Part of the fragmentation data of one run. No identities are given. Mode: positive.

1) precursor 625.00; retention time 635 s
strong (>30%): 429.319 473.345 517.372 531.259 561.398 605.424
medium (5-30%): 89.060 98.962 133.087 201.047 256.265 279.094 292.264 304.265 355.282 385.180 399.309 455.241 467.374 474.349 518.375 532.264 547.233 562.401 565.372 577.371 606.427 609.397

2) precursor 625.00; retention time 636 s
strong (>30%): 517.372 531.259 561.398 605.424
medium (5-30%): 89.060 98.962 133.087 177.113 201.047 256.264 279.094 292.265 304.264 355.283 385.179 399.310 429.320 455.242 467.374 473.345 518.375 532.264 547.232 562.401 565.372 606.428 609.397 621.399

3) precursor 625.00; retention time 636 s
strong (>30%): 467.375 517.372 531.259 561.399 605.424 606.428
medium (5-30%): 89.060 98.962 133.087 177.113 201.047 256.264 279.094 292.264 304.265 355.282 385.179 399.310 429.319 455.242 468.377 473.345 518.374 532.262 547.233 562.401 565.373 609.398

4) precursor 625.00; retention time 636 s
strong (>30%): 467.374 517.372 531.259 561.398 605.425 606.428
medium (5-30%): 89.060 98.962 133.087 177.112 201.047 256.264 279.095 292.265 304.265 355.283 385.180 399.309 429.319 455.242 468.378 473.346 547.234 562.401 565.371 578.365 590.383 609.398

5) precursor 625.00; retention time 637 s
strong (>30%): 467.374 561.398 605.424
medium (5-30%): 89.060 98.962 133.086 177.112 201.047 279.094 292.264 304.264 355.282 385.180 399.309 429.319 455.242 468.377 473.347 489.354 517.291 517.371 521.346 531.259 562.402 590.383 606.427 608.393 609.398

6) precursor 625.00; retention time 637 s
strong (>30%): 467.374
medium (5-30%): 98.962 109.102 133.087 201.047 279.094 292.265 304.265 355.283 385.179 399.310 429.319 443.334 455.242 468.378 489.356 517.291 517.371 521.346 531.259 561.398 587.333 590.382 591.386 605.424 606.427 608.392 609.398

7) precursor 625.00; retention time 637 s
strong (>30%): 467.374
medium (5-30%): 98.962 109.102 133.087 201.047 279.095 292.264 304.265 355.283 385.178 429.319 455.241 468.377 469.379 489.355 517.291 531.258 561.398 587.332 590.382 591.387 605.423 608.393 609.396 612.364
weak (<5%): 399.310 521.346 570.274

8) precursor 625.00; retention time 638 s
strong (>30%): 467.374
medium (5-30%): 98.962 201.047 279.094 355.283 385.179 455.241 468.377 489.356 517.291 531.259 570.274 587.331 590.382 591.386 608.394 609.397 612.364
weak (<5%): 109.102 292.264 304.265 429.318 565.371 605.423

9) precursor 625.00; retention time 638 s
strong (>30%): 467.374 468.377
medium (5-30%): 98.962 201.048 279.094 292.264 304.265 355.284 385.179 489.355 517.291 570.272 587.332 590.382 591.385 608.392 609.397 612.365
weak (<5%): 100.077 109.102 429.320 441.285 455.242 469.380 521.345 565.371

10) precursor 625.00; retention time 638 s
strong (>30%): 467.374
medium (5-30%): 98.962 109.101 201.047 279.094 292.263 304.264 305.250 355.283 385.179 441.285 468.377 489.354 517.291 570.273 587.332 590.383 591.385 608.393 609.398 612.364
weak (<5%): 95.086 100.076 311.253 397.257 429.319 469.380 565.371

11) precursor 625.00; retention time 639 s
strong (>30%): 467.374
medium (5-30%): 98.962 100.076 109.101 201.048 279.094 292.264 304.264 305.246 311.253 342.315 355.284 385.179 397.255 399.310 429.319 441.284 468.377 489.353 517.290 519.307 565.373 587.331 590.383 591.385 608.394 609.397 612.365

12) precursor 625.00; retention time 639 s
strong (>30%): 467.373
medium (5-30%): 84.960 98.961 100.076 109.102 201.047 248.144 279.094 292.206 292.262 304.264 305.246 310.253 311.253 342.316 355.283 385.179 399.309 429.318 468.377 473.344 489.354 517.292 519.305 587.332 590.381 608.390 609.396

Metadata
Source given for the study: cover crops
Study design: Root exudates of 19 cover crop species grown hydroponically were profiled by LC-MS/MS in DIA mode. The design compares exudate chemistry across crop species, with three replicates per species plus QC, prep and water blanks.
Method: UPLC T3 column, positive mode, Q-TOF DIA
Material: root exudate
Setting: hydroponic
Data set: CoverCrop RootExudates LCMS/MS DIA
